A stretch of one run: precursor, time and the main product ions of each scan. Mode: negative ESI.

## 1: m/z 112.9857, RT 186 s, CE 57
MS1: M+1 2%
# large, 20-100%
68.9958
# small, 0-5%
112.9854

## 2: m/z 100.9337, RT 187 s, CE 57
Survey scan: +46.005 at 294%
# large, 20-100%
100.9332 / 84.9511 / 83.9784

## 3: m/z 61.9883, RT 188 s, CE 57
# large, 20-100%
61.9883

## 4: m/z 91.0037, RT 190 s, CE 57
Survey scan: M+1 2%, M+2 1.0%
# large, 20-100%
64.8369 / 57.3420 / 58.3435 / 59.9804

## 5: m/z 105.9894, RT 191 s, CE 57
# large, 20-100%
59.9964
# medium, 5-20%
105.9892
# small, 0-5%
81.0087 / 55.2044

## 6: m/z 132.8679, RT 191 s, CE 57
# large, 20-100%
132.8679
# small, 0-5%
113.1712 / 104.9023 / 92.5396 / 72.9208 / 58.1450 / 55.5238

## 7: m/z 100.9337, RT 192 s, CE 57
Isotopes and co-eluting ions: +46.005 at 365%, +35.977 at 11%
# large, 20-100%
100.9330 / 84.9512 / 84.8881

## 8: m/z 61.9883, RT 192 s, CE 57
# large, 20-100%
61.9883

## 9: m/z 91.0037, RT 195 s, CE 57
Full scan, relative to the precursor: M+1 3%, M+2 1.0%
# large, 20-100%
62.0759

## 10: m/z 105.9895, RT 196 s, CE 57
# large, 20-100%
59.9964
# medium, 5-20%
105.9893
# small, 0-5%
59.8969 / 54.9744 / 68.9073

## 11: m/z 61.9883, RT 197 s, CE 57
# large, 20-100%
61.9882

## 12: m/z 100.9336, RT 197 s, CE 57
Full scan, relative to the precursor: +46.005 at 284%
# large, 20-100%
84.9513 / 100.9332

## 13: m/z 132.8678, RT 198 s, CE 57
# large, 20-100%
132.8679
# small, 0-5%
97.9671 / 125.1531 / 109.0795

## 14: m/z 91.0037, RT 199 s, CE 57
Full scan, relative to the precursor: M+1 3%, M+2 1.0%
# large, 20-100%
84.0659 / 86.7805 / 75.1890 / 58.8700 / 55.2067 / 66.7097 / 60.8641

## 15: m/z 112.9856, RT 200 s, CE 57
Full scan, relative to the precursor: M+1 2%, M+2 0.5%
# large, 20-100%
68.9958
# small, 0-5%
112.9854

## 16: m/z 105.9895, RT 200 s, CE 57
# large, 20-100%
59.9964
# medium, 5-20%
105.9893
# small, 0-5%
51.0756 / 64.0124

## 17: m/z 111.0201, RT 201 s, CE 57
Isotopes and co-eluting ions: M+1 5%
# large, 20-100%
111.0200
# medium, 5-20%
53.5425 / 63.5641 / 66.5314 / 75.5596 / 57.4631 / 58.5840 / 92.7777 / 83.7359

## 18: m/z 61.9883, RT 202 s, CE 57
# large, 20-100%
61.9883

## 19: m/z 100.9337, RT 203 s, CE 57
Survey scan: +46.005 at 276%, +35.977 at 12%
# large, 20-100%
99.9259
# medium, 5-20%
100.9460 / 100.9609 / 100.9261
# small, 0-5%
99.9056 / 100.9329

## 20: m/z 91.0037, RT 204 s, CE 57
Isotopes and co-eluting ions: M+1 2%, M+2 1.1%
# large, 20-100%
52.9361 / 54.2318

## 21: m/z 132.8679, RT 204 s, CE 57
# large, 20-100%
132.8679
# small, 0-5%
81.0464 / 126.0832 / 68.0211

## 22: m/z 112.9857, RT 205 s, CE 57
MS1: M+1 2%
# large, 20-100%
68.9958
# small, 0-5%
112.9856

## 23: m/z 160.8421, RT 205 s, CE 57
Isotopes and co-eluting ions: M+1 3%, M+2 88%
# large, 20-100%
160.8422 / 116.9285
# medium, 5-20%
99.9259 / 142.9243
# small, 0-5%
115.9208 / 61.9883 / 135.1183

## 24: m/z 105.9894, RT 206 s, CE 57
# large, 20-100%
59.9964
# medium, 5-20%
105.9896
# small, 0-5%
55.2792 / 98.7039

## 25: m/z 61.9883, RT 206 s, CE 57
# large, 20-100%
61.9883

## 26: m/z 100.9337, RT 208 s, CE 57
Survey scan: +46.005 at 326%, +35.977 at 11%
# large, 20-100%
100.9335 / 86.9729

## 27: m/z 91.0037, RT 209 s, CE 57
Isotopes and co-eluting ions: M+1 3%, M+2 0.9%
# large, 20-100%
67.8107 / 55.3504

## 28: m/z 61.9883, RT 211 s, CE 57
# large, 20-100%
61.9883

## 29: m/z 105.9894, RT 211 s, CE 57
# large, 20-100%
59.9964
# medium, 5-20%
105.9895
# small, 0-5%
78.2990 / 56.9358

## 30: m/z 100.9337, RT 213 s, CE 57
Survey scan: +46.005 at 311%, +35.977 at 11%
# large, 20-100%
99.9258
# medium, 5-20%
100.9462 / 100.9610 / 100.9258
# small, 0-5%
100.9047 / 100.9525

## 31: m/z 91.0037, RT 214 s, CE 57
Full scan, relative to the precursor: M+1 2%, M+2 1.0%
# large, 20-100%
61.1550 / 78.6213 / 80.3387 / 85.1534 / 61.3981 / 55.1491 / 59.3454

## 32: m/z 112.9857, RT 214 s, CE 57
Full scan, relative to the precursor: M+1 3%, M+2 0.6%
# large, 20-100%
68.9958
# small, 0-5%
112.9854

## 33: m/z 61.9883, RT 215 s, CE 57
# large, 20-100%
61.9883

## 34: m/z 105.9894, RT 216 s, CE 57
# large, 20-100%
59.9964
# medium, 5-20%
105.9895
# small, 0-5%
71.6742 / 104.0160 / 75.1178

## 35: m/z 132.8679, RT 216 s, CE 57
# large, 20-100%
132.8679
# small, 0-5%
111.9946 / 89.3718

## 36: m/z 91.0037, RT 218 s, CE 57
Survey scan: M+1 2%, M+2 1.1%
# large, 20-100%
66.2474 / 50.2864

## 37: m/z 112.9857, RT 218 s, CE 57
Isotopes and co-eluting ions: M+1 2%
# large, 20-100%
68.9958
# small, 0-5%
112.9857

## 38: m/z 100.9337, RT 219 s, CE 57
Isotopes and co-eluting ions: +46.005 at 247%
# large, 20-100%
100.9335 / 60.0109

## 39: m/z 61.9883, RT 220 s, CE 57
# large, 20-100%
61.9883

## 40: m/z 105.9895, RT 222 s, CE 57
# large, 20-100%
59.9964
# medium, 5-20%
105.9891
# small, 0-5%
80.0339 / 61.3239

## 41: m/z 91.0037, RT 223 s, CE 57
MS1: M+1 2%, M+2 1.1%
# large, 20-100%
73.5914 / 65.7260 / 59.6544

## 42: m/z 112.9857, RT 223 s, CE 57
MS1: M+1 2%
# large, 20-100%
68.9958
# small, 0-5%
112.9855

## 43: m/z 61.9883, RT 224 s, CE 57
# large, 20-100%
61.9883

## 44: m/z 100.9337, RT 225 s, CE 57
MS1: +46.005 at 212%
# large, 20-100%
84.9514

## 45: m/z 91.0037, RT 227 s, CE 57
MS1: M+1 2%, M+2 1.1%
# large, 20-100%
55.6205 / 75.7947 / 55.2625

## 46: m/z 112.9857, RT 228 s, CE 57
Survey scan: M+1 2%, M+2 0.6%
# large, 20-100%
68.9958
# small, 0-5%
112.9858

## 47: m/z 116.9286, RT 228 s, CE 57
# large, 20-100%
116.9285 / 73.0295 / 99.9258
# medium, 5-20%
99.0089
# small, 0-5%
100.9257

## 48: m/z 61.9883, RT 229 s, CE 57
# large, 20-100%
61.9883

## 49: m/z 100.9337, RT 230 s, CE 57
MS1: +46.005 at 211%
# large, 20-100%
84.9510 / 83.9479

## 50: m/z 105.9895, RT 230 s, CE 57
# large, 20-100%
59.9964
# medium, 5-20%
105.9893
# small, 0-5%
91.9218 / 56.9783

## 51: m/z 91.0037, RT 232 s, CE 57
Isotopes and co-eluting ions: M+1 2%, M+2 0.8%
# large, 20-100%
68.9395 / 50.2148

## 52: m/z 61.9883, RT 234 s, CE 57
# large, 20-100%
61.9883

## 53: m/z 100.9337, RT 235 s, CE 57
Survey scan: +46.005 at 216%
# large, 20-100%
100.9331 / 84.9513

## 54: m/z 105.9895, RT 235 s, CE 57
# large, 20-100%
59.9964
# medium, 5-20%
105.9892
# small, 0-5%
90.8990

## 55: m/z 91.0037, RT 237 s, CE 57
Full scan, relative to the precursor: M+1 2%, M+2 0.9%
# large, 20-100%
80.7296 / 58.6377

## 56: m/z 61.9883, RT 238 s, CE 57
# large, 20-100%
61.9883

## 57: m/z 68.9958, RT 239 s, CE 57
# large, 20-100%
68.9958

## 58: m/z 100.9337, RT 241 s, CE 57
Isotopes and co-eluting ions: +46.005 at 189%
# large, 20-100%
84.9513 / 80.0318

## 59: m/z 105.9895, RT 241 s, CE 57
# large, 20-100%
59.9964
# medium, 5-20%
105.9894
# small, 0-5%
75.1217 / 87.6521 / 62.1911 / 50.4980 / 51.0246 / 65.7598

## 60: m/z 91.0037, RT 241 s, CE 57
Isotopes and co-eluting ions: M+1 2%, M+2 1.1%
# large, 20-100%
91.0303

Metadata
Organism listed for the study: Eggerthella lenta
MS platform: Thermo Q Exactive HF hybrid Orbitrap
Sample: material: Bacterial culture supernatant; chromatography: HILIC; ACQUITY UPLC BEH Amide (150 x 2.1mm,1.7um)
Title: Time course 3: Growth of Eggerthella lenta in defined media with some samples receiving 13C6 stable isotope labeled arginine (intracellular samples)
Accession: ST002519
